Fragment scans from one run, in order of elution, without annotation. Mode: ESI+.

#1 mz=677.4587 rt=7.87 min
677.455 100
365.099 16
675.459 11
675.695 11
674.940 10
675.415 10
117.065 7
505.333 7
157.099 6
409.761 6
265.152 6
99.053 5
366.227 5
674.692 5
273.173 4
365.212 4
482.321 4
215.147 4
283.157 4
600.892 4
115.051 4
373.226 4

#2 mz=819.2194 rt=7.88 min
819.217 100
117.064 13
177.092 9
89.030 8
99.052 7
175.112 7
157.098 5
233.159 5
365.100 5
811.546 5
123.016 5
400.255 4
592.884 4
505.313 4
197.096 4
815.509 4
816.609 4
621.416 4
755.501 4
815.603 4
817.526 4
115.047 4

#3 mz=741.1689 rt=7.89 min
741.167 100
117.065 10
175.114 7
365.093 6
737.491 6
577.371 6
99.050 5
722.477 4
313.184 4
389.240 4
157.080 3
737.979 3
157.100 3
468.293 3
461.787 3
527.153 3
621.412 3
679.458 3
186.103 3
105.042 3
496.326 3
497.317 3

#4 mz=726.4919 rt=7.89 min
726.492 100
685.443 24
686.441 10
117.065 9
723.227 7
723.485 6
365.100 6
722.974 5
505.330 5
623.381 4
468.794 4
687.433 4
555.354 4
186.103 4
504.323 3
679.450 3
177.092 3
409.260 3
563.374 3
526.344 3
613.396 3
410.245 3

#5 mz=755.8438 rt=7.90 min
755.843 100
365.096 9
483.303 6
233.159 6
447.274 5
99.051 5
291.201 5
117.066 4
175.114 4
115.047 4
396.236 4
389.244 4
157.083 3
101.067 3
309.162 3
570.365 3
409.260 3
496.334 3
737.495 3
432.761 3
689.215 3
505.339 3

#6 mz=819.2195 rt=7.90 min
819.217 100
175.113 12
117.065 10
365.090 8
815.534 8
99.052 7
817.633 7
151.061 7
133.061 6
448.289 6
425.252 6
367.209 6
115.049 5
816.527 5
813.530 5
244.138 5
388.229 5
803.269 5
665.445 5
197.097 4
505.323 4
246.132 4

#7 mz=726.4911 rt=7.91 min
726.491 100
685.435 21
623.386 12
686.449 8
117.065 6
233.162 6
186.103 5
687.441 4
365.094 4
567.317 4
157.104 4
624.391 4
409.256 4
149.072 3
410.249 3
175.112 3
679.447 3
526.831 3
723.479 3
526.337 3
527.163 3
99.053 3

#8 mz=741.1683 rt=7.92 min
741.166 100
365.096 7
175.111 6
679.465 4
737.508 4
738.502 4
117.066 4
519.325 4
432.266 4
447.289 4
89.031 3
461.281 3
739.477 3
621.408 3
115.050 3
548.347 3
487.313 3
233.158 3
157.101 3
439.267 2
739.347 2
505.325 2

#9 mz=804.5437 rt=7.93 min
804.541 100
117.067 9
505.337 7
99.053 6
483.299 6
614.387 5
365.098 5
621.406 5
527.157 4
445.264 4
273.176 4
447.294 4
405.240 4
433.268 4
802.550 4
175.113 4
801.483 4
490.316 4
801.618 4
803.024 4
681.455 4
503.305 4

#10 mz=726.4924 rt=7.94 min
726.490 100
685.437 20
686.436 8
117.065 5
497.319 5
623.393 4
447.290 4
186.106 4
175.111 4
567.322 4
723.476 3
438.781 3
724.463 3
99.051 3
681.434 3
176.116 3
505.327 3
722.974 3
497.821 3
365.098 3
679.452 3
563.368 2

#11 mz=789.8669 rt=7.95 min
789.867 100
186.103 8
117.065 7
439.269 6
175.112 6
787.474 5
621.401 5
99.052 4
115.050 4
787.669 4
737.512 4
365.105 4
483.298 3
133.063 3
195.094 3
788.035 3
447.280 3
453.300 3
405.237 3
351.220 3
535.352 3
233.159 3

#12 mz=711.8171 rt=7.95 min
711.817 100
365.096 11
551.329 7
608.397 6
664.457 5
607.392 5
99.054 5
409.264 4
175.113 4
496.327 4
552.327 4
663.464 4
438.276 3
244.150 3
447.295 3
709.467 3
453.787 3
504.328 3
388.242 3
313.182 3
405.241 3
417.256 3

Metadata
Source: Amycolatopsis sp. AA4
Mass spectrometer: impact HD
Sample: method: C18 reversed phase, positive ESI, Q-TOF (impact HD); time: 4 days; strain: AA4; extract: 50% methanol in water; genome: CP024894; medium: ISP2 agar
Study: Amycolatopsis sp AA4 - small dataset
Keywords: Amycolatopsis, Actinobacteria
